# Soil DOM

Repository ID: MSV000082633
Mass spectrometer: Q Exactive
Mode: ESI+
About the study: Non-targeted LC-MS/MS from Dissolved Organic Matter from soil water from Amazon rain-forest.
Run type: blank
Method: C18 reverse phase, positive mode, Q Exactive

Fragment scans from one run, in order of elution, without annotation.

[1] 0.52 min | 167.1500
84.959:100 102.970:26 120.980:16 143.996:8 167.154:41

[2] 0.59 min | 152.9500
88.990:8 89.002:35 98.007:21 100.013:4 102.021:56 107.000:25 111.968:4 112.006:8 112.018:4 117.959:9 120.032:11 130.016:100 135.970:5 148.027:15

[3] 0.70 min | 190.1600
84.959:31 97.007:4 102.970:7 105.976:4 106.991:9 111.023:3 114.980:5 120.980:3 121.007:3 125.002:18 125.986:3 130.932:3 139.018:5 143.996:9 148.943:7 158.002:7 166.953:10 167.013:1 176.013:4 190.158:100

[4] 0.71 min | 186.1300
75.935:20 84.959:13 93.946:13 111.956:8 112.966:3 115.953:42 116.961:9 117.969:7 128.950:5 132.956:12 133.964:76 134.972:10 144.956:14 146.960:4 149.959:6 150.967:9 151.975:20 162.967:39 186.127:100

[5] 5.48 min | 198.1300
91.054:22 136.021:22 151.008:8 179.993:24 182.980:3 198.127:100

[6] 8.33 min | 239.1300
105.033:34 149.059:100 157.169:8

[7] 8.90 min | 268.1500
147.116:5 148.120:5 149.022:20 164.151:10 177.054:23 190.167:10 204.182:10 214.167:4 222.193:13 232.176:4 250.187:100

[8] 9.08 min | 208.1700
84.959:100 102.970:23 120.980:11 125.986:17 143.996:42 162.007:4

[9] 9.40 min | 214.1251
102.000:100 214.125:52

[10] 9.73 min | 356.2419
91.057:52 119.859:11 199.058:21 209.116:16 265.178:76 269.978:15 311.182:100 315.155:49 356.243:71

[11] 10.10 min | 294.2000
161.095:26 165.054:13 175.111:7 199.147:16 203.106:18 217.158:5 221.116:7 231.173:22 259.168:100 277.178:4 294.204:6

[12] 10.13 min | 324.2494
85.065:6 208.104:3 263.164:4 264.166:32 279.194:59 292.161:35 324.249:100

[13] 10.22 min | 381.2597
129.047:19 142.854:4 145.042:35 299.113:4 331.082:4 363.317:8 381.259:100

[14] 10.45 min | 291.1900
249.184:100

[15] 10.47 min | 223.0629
91.057:6 103.007:1 112.966:10 130.977:1 140.961:7 149.023:3 158.971:10 159.091:1 181.987:2 207.031:7 209.011:7 223.063:100

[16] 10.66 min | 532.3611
243.174:8 283.131:8 297.183:6 313.177:11 339.194:22 355.189:36 395.257:23 411.251:100 479.313:4 497.327:9

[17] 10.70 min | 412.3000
153.054:4 209.116:59 210.119:6 237.111:95 238.114:5 255.122:31 293.173:27 311.183:100 371.161:14

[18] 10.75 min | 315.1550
95.085:82 107.845:54 121.065:64 135.116:58 221.265:61 239.229:62 270.279:100 315.154:96

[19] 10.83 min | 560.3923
283.131:6 297.183:6 313.178:9 339.194:9 355.189:5 367.189:5 385.199:17 395.257:8 411.251:100 423.251:7 441.262:27 497.324:38

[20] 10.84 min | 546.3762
283.131:7 297.183:7 313.178:12 329.136:5 339.194:10 355.189:7 367.189:5 385.199:17 395.257:8 411.251:100 423.251:6 441.262:23 497.324:28

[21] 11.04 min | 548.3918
210.184:17 211.188:10 229.121:9 259.132:7 263.068:5 264.072:5 271.132:46 273.110:5 285.183:77 289.142:6 299.126:4 315.194:10 319.131:16 320.135:28 327.194:100 341.246:20 345.204:39 352.160:6 375.194:23 376.197:58 383.256:7 391.209:14 401.267:49 407.220:7 408.223:24 431.255:6 432.259:33 447.270:4 464.286:12 520.347:10

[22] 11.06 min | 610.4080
81.070:4 183.138:5 210.184:100 227.211:23 282.278:21 283.263:6 309.323:5 310.308:25 375.196:12 421.197:6 435.251:80 477.263:52 509.289:35 547.340:6 547.518:14 565.565:5

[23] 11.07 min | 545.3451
117.054:10 183.137:100 210.184:87 227.211:8 410.268:26

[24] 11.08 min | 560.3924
269.080:5 311.127:4 325.142:4 327.193:5 339.191:6 339.229:4 343.153:5 355.189:11 369.204:30 371.219:16 383.183:5 385.202:6 411.251:25 425.267:100 427.283:9 441.260:16 455.275:14 497.324:56 511.341:20 560.390:11

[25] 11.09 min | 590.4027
253.121:15 257.116:7 269.115:5 279.137:4 287.127:6 299.126:5 309.183:16 325.142:6 329.137:15 337.178:7 343.189:8 355.152:5 355.189:15 359.148:6 365.173:11 383.184:43 385.199:88 411.253:12 415.210:57 421.235:4 439.246:25 441.261:100 471.272:36 495.310:6 527.334:15

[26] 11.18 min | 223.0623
83.883:4 97.004:4 112.966:16 140.961:7 158.972:19 205.182:4 207.034:4 209.011:6 223.063:100

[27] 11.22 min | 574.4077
297.184:4 329.210:9 339.193:5 395.258:16 411.252:16 413.225:8 423.250:5 425.267:21 439.283:100 441.262:6 455.277:5 469.294:22 497.325:10 511.338:6 525.357:10

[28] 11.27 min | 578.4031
273.147:20 287.127:22 301.178:8 329.210:100 343.189:19

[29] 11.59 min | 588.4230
369.204:5 395.257:11 399.215:14 423.251:4 425.266:100 427.282:6 455.277:27 511.339:20

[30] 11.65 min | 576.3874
285.111:28 299.126:15 313.142:14 327.122:26 339.194:13 341.136:8 341.173:63 355.188:32 359.147:11 369.205:32 383.183:12 395.257:7 415.210:44 425.267:66 439.246:16 471.272:100

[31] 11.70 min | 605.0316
91.054:6 135.026:58 166.998:7 167.993:29 302.011:100

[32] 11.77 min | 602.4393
383.220:5 395.257:11 413.230:7 423.252:5 439.282:100 469.293:16 479.313:5 525.355:11

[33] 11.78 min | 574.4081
395.258:11 413.232:7 439.282:100 469.293:16 525.356:7

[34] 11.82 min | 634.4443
94.886:5 120.159:4 250.935:4 347.126:61 403.188:100 459.251:68 510.606:6 515.314:71 533.324:7 628.100:5

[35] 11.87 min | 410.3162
227.105:12 283.168:36 298.191:7 339.230:100 354.254:49 395.293:70 410.316:66

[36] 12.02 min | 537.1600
91.057:12 149.044:11 167.055:25 168.055:7 281.294:30 282.050:6 282.278:100 299.060:47 299.304:21 300.061:62 344.975:7 345.975:11 360.028:6 416.035:9

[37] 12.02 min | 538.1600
91.057:23 149.044:19 151.040:5 167.055:42 168.055:7 169.052:13 225.042:4 228.195:7 239.094:8 241.091:5 281.049:5 281.294:14 282.275:43 283.048:5 283.281:38 285.026:7 299.060:72 299.304:10 300.061:38 300.308:9 301.058:100 344.974:8 345.976:6 346.973:20 359.026:4 361.025:12 417.033:19 505.102:6

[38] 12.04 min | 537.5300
91.057:9 149.044:7 167.055:16 168.054:5 281.294:29 282.278:100 299.060:34 299.304:20 300.061:39 301.057:5 345.976:6 416.036:7 537.532:7

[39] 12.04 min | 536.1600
91.057:12 149.044:14 167.055:26 225.042:5 239.094:7 281.050:10 283.029:6 299.060:100 344.975:14 359.027:8 415.035:11 503.105:4

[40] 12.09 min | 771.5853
263.929:4 339.197:5 399.211:15 425.267:100 455.280:31 511.340:8
